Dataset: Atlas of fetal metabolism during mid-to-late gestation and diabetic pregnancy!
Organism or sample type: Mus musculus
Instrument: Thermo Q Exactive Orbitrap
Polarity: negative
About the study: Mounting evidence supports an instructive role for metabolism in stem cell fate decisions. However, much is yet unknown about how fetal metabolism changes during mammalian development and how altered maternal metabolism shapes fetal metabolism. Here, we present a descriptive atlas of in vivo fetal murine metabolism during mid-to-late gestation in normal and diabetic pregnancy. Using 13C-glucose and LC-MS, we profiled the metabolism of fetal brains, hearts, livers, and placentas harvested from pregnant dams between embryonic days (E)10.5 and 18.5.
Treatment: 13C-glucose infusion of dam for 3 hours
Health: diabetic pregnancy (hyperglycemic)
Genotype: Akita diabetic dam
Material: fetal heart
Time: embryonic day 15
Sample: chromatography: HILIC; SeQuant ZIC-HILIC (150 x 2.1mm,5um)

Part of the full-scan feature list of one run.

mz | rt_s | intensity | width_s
866.714 | 956 | 5.8e4 | 14
184.994 | 956 | 5.6e4 | 24
590.814 | 956 | 5.5e4 | 21
150.961 | 956 | 5.3e4 | 18
228.968 | 956 | 5.3e4 | 17
166.979 | 956 | 4.9e4 | 18
122.956 | 956 | 4.8e4 | 17
810.727 | 956 | 4.5e4 | 17
704.763 | 956 | 4.3e4 | 21
905.692 | 956 | 4.1e4 | 17
144.993 | 956 | 3.5e4 | 31
620.782 | 960 | 2.0e5 | 17
237.932 | 960 | 1.9e5 | 21
268.924 | 960 | 1.8e5 | 31
100.988 | 960 | 1.6e5 | 28
246.942 | 960 | 1.6e5 | 21
673.764 | 960 | 1.6e5 | 21
567.800 | 960 | 1.5e5 | 14
726.746 | 960 | 1.5e5 | 21
693.760 | 960 | 1.4e5 | 14
378.885 | 960 | 1.4e5 | 27
100.981 | 960 | 1.4e5 | 24
187.954 | 960 | 1.3e5 | 21
640.778 | 960 | 1.2e5 | 17
587.796 | 960 | 1.2e5 | 17
746.743 | 960 | 1.2e5 | 17
356.903 | 960 | 1.1e5 | 17
82.973 | 960 | 1.1e5 | 17
253.927 | 960 | 9.9e4 | 17
165.972 | 960 | 9.1e4 | 24
779.729 | 960 | 7.6e4 | 17
662.772 | 960 | 7.3e4 | 27
832.711 | 960 | 7.3e4 | 21
343.896 | 960 | 7.1e4 | 27
124.000 | 960 | 6.7e4 | 28
293.919 | 960 | 6.7e4 | 27
183.024 | 960 | 5.9e4 | 21
852.711 | 960 | 5.8e4 | 21
885.693 | 960 | 5.8e4 | 17
924.677 | 960 | 4.6e4 | 27
163.993 | 960 | 4.5e4 | 14
938.675 | 960 | 4.3e4 | 17
168.972 | 960 | 4.3e4 | 18
99.041 | 960 | 4.2e4 | 24
144.954 | 960 | 4.1e4 | 45
158.988 | 960 | 4.1e4 | 17
204.970 | 960 | 3.6e4 | 18
131.967 | 960 | 3.6e4 | 14
164.963 | 960 | 3.3e4 | 14
250.939 | 960 | 2.6e4 | 14
734.733 | 963 | 2.3e5 | 10
100.000 | 963 | 2.1e5 | 28
562.798 | 963 | 1.5e5 | 14
946.662 | 963 | 1.4e5 | 14
182.988 | 963 | 1.3e5 | 38
500.824 | 963 | 1.3e5 | 17
147.962 | 963 | 1.2e5 | 24
188.930 | 963 | 1.0e5 | 18
701.747 | 963 | 9.7e4 | 10
188.969 | 963 | 6.7e4 | 21
122.947 | 963 | 6.2e4 | 18
461.836 | 963 | 6.1e4 | 17
670.759 | 963 | 5.9e4 | 10
143.031 | 963 | 5.8e4 | 31
84.989 | 963 | 5.8e4 | 31
81.990 | 963 | 5.8e4 | 28
190.954 | 963 | 4.9e4 | 14
164.977 | 963 | 4.7e4 | 24
534.814 | 963 | 4.5e4 | 27
359.891 | 963 | 4.2e4 | 27
140.997 | 963 | 4.2e4 | 18
115.000 | 963 | 4.0e4 | 45
166.935 | 963 | 4.0e4 | 31
409.356 | 963 | 3.8e4 | 21
99.005 | 963 | 3.2e4 | 52
184.952 | 963 | 3.0e4 | 49
363.859 | 967 | 2.2e5 | 14
538.779 | 967 | 2.1e5 | 14
328.887 | 967 | 1.3e5 | 14
372.877 | 967 | 9.5e4 | 14
253.906 | 967 | 9.3e4 | 17
352.867 | 967 | 8.3e4 | 14
394.859 | 967 | 8.3e4 | 14
418.839 | 967 | 6.6e4 | 14
215.009 | 967 | 2.5e4 | 17
472.807 | 970 | 2.2e5 | 14
178.933 | 970 | 2.1e5 | 21
516.797 | 970 | 1.2e5 | 14
410.834 | 970 | 9.7e4 | 21
368.841 | 970 | 9.5e4 | 10
138.922 | 970 | 8.8e4 | 21
266.913 | 970 | 8.5e4 | 21
434.813 | 970 | 7.6e4 | 17
293.898 | 970 | 7.5e4 | 14
138.934 | 970 | 6.8e4 | 21
182.903 | 970 | 4.1e4 | 28
290.893 | 970 | 3.1e4 | 14
554.753 | 974 | 1.6e5 | 17
488.781 | 974 | 1.6e5 | 14
100.974 | 974 | 1.6e5 | 21
